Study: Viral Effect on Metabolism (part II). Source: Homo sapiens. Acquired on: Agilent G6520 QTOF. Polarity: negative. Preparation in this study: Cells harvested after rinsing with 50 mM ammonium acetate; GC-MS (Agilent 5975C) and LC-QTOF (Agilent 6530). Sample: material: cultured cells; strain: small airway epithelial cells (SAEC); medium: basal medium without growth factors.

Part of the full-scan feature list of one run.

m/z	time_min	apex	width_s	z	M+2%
288.910	28.47	1.6e3	67	-	-
311.167	28.47	1.1e3	30	-	-
391.244	28.50	1.0e3	16	-	-
417.267	28.50	1.0e3	56	-	-
230.992	28.52	1.7e3	6	-	-
325.186	28.53	9.3e2	21	-	-
194.978	28.53	8.8e2	6	-	-
404.231	28.53	8.5e2	71	-	-
383.117	28.53	7.5e2	6	-	-
262.076	28.55	1.2e3	8	-	-
583.334	28.55	9.2e2	14	-	-
236.175	28.57	9.6e2	15	-	-
112.984	28.58	7.6e2	14	-	-
196.994	28.60	1.0e3	43	-	-
293.174	28.60	8.6e2	16	-	-
255.025	28.62	1.2e3	75	-	-
341.029	28.62	1.0e3	17	-	-
276.049	28.62	8.9e2	71	-	-
286.049	28.62	8.6e2	12	-	-
268.154	28.63	1.2e3	73	-	-
352.037	28.63	1.1e3	67	-	-
263.040	28.65	1.6e3	44	-	-
391.241	28.65	1.1e3	12	-	-
347.214	28.65	9.5e2	9	-	-
345.084	28.65	9.0e2	11	-	-
156.948	28.67	1.7e3	60	-	-
195.037	28.67	1.2e3	21	-	-
345.088	28.67	9.8e2	15	-	-
250.980	28.67	8.0e2	8	-	-
344.998	28.68	1.2e3	5	-	-
396.863	28.68	9.1e2	84	-	-
272.884	28.68	8.4e2	11	-	-
459.309	28.70	1.3e3	21	-	-
257.926	28.70	7.7e2	35	-	-
969.001	28.72	7.8e2	94	-	-
248.047	28.73	1.2e3	15	-	-
286.103	28.75	1.3e3	13	-	-
271.027	28.75	1.1e3	17	-	-
215.037	28.77	1.3e3	14	-	-
463.290	28.77	1.1e3	34	-	-
480.971	28.77	1.0e3	45	-	-
211.063	28.77	1.0e3	19	-	-
582.362	28.77	1.0e3	4	-	-
446.277	28.77	7.6e2	14	-	-
194.056	28.80	7.5e2	14	-	-
350.108	28.82	8.6e2	43	-	-
462.283	28.83	7.7e2	15	-	-
119.136	28.87	9.4e2	103	-	-
446.267	28.87	7.6e2	14	-	-
459.311	28.88	1.2e3	17	-	-
304.167	28.88	1.1e3	7	-	-
293.177	28.88	9.0e2	35	-	-
599.377	28.88	7.9e2	41	-	-
361.187	28.90	8.4e2	18	-	-
234.046	28.90	7.9e2	13	-	-
225.077	28.93	1.3e3	71	-	-
448.264	28.93	1.2e3	196	-	-
297.154	28.93	1.1e3	10	-	-
341.030	28.93	1.1e3	11	-	-
210.970	28.93	7.6e2	5	-	-
248.049	28.97	1.0e3	8	-	-
194.936	28.98	1.7e3	82	-	-
117.000	29.00	1.3e3	41	-	-
417.263	29.00	1.1e3	5	-	-
220.069	29.00	9.5e2	5	-	-
286.100	29.00	9.3e2	14	-	-
269.251	29.00	8.5e2	11	-	-
263.099	29.00	8.3e2	12	-	-
297.152	29.02	7.9e2	8	-	-
135.970	29.03	8.8e2	46	-	-
236.175	29.03	8.7e2	39	-	-
204.912	29.03	7.6e2	23	-	-
356.994	29.05	1.3e3	166	-	-
435.273	29.05	9.0e2	7	-	-
271.025	29.07	1.3e3	13	-	-
194.984	29.07	9.6e2	14	-	-
391.240	29.07	9.3e2	23	-	-
254.141	29.07	8.5e2	19	-	-
334.145	29.08	9.7e2	21	-	-
214.916	29.08	8.2e2	10	-	-
220.064	29.10	1.0e3	9	-	-
985.002	29.10	7.5e2	22	-	-
234.049	29.12	8.8e2	71	-	-
297.026	29.12	7.9e2	9	-	-
435.279	29.13	1.0e3	37	-	-
609.354	29.15	9.7e2	72	-	-
582.366	29.15	8.7e2	95	-	-
459.305	29.17	1.2e3	12	-	-
417.267	29.17	8.2e2	22	-	-
176.929	29.18	9.9e2	28	-	-
365.249	29.18	9.5e2	4	-	-
383.121	29.18	7.8e2	27	-	-
217.005	29.18	7.6e2	8	-	-
449.286	29.20	1.4e3	51	-	-
286.048	29.20	1.0e3	27	-	-
365.110	29.20	9.2e2	83	-	-
352.856	29.20	8.7e2	10	-	-
408.282	29.22	8.4e2	10	-	-
288.910	29.23	1.7e3	183	-	-
344.989	29.23	1.4e3	17	-	-
220.067	29.25	1.2e3	9	-	-
418.250	29.25	9.8e2	39	-	-
691.976	29.25	8.2e2	60	-	-
304.169	29.27	7.7e2	41	-	-
419.250	29.28	8.5e2	18	-	-
997.013	29.30	8.4e2	156	-	-
248.052	29.32	1.1e3	12	-	-
345.089	29.32	9.8e2	43	-	-
213.185	29.32	8.4e2	19	-	-
334.141	29.33	9.9e2	57	-	-
366.054	29.35	9.8e2	11	-	-
460.294	29.35	7.6e2	8	-	-
271.021	29.37	1.3e3	18	-	-
345.087	29.37	1.1e3	35	-	-
134.973	29.38	7.7e2	54	-	-
266.150	29.40	1.1e3	85	-	-
408.281	29.40	7.7e2	4	-	-
307.015	29.42	1.2e3	13	-	-
480.972	29.42	1.0e3	19	-	-
171.101	29.42	8.1e2	26	-	-
344.985	29.43	1.5e3	6	-	-
262.074	29.43	1.3e3	75	-	-
195.034	29.45	1.1e3	20	-	-
194.985	29.45	8.5e2	9	-	-
291.102	29.47	1.2e3	53	-	-
352.033	29.47	1.0e3	9	-	-
261.058	29.48	1.3e3	61	-	-
275.223	29.48	1.1e3	14	-	-
365.256	29.48	1.0e3	13	-	-
286.099	29.50	1.2e3	11	-	-
255.029	29.50	1.0e3	10	-	-
286.048	29.52	8.9e2	32	-	-
408.277	29.52	8.4e2	5	-	-
434.293	29.53	1.6e3	42	-	-
351.094	29.53	1.4e3	87	-	-
430.974	29.53	1.4e3	93	-	-
476.324	29.53	7.8e2	8	-	-
334.146	29.53	7.6e2	14	-	-
194.985	29.55	1.1e3	15	-	-
599.375	29.55	7.9e2	21	-	-
254.140	29.55	7.7e2	26	-	-
390.251	29.57	1.2e3	52	-	-
475.300	29.57	1.1e3	46	-	-
459.306	29.58	1.0e3	13	-	-
261.126	29.58	8.3e2	22	-	-
592.331	29.58	8.0e2	73	-	-
383.117	29.58	7.5e2	32	-	-
195.036	29.60	8.7e2	8	-	-
461.287	29.62	1.1e3	11	-	-
365.263	29.62	9.4e2	11	-	-
211.063	29.62	9.2e2	20	-	-
435.273	29.63	9.4e2	8	-	-
365.252	29.63	9.1e2	8	-	-
191.023	29.65	1.3e3	14	-	-
233.925	29.65	1.3e3	20	-	-
156.951	29.65	1.2e3	20	-	-
183.007	29.65	9.4e2	31	-	-
192.903	29.65	9.2e2	37	-	-
327.018	29.67	1.5e3	6	-	-
255.025	29.67	1.2e3	39	-	-
418.249	29.67	8.0e2	19	-	-
194.058	29.67	7.8e2	8	-	-
191.020	29.68	1.4e3	45	-	-
275.105	29.72	1.6e3	15	-	-
241.216	29.72	1.6e3	5	-	-
234.923	29.72	1.1e3	73	-	-
344.987	29.73	1.4e3	15	-	-
192.069	29.73	1.0e3	10	-	-
297.155	29.73	8.0e2	8	-	-
224.164	29.73	7.6e2	22	-	-
327.015	29.75	1.4e3	28	-	-
196.904	29.75	7.7e2	11	-	-
297.029	29.75	7.5e2	40	-	-
416.268	29.78	1.6e3	152	-	-
194.936	29.82	1.5e3	20	-	-
225.079	29.82	1.4e3	49	-	-
307.011	29.83	1.3e3	60	-	-
365.110	29.83	1.2e3	52	-	-
480.969	29.83	9.9e2	27	-	-
266.151	29.83	9.0e2	70	-	-
194.057	29.83	8.7e2	18	-	-
418.253	29.83	7.5e2	6	-	-
255.029	29.85	9.9e2	15	-	-
194.906	29.90	1.7e3	137	-	-
341.028	29.90	1.4e3	51	-	-
195.033	29.90	1.0e3	25	-	-
129.092	29.90	1.0e3	111	-	-
435.281	29.90	8.5e2	12	-	-
447.275	29.92	1.3e3	11	-	-
220.065	29.93	1.1e3	62	-	-
119.135	29.95	9.6e2	67	-	-
449.286	29.97	1.0e3	22	-	-
459.311	29.97	9.9e2	7	-	-
248.047	29.98	1.4e3	8	-	-
605.997	29.98	1.2e3	190	-	-
112.985	29.98	8.6e2	9	-	-
293.180	29.98	8.1e2	10	-	-
311.168	30.00	1.3e3	90	-	-
202.052	30.03	1.2e3	12	-	-
459.306	30.03	1.2e3	19	-	-
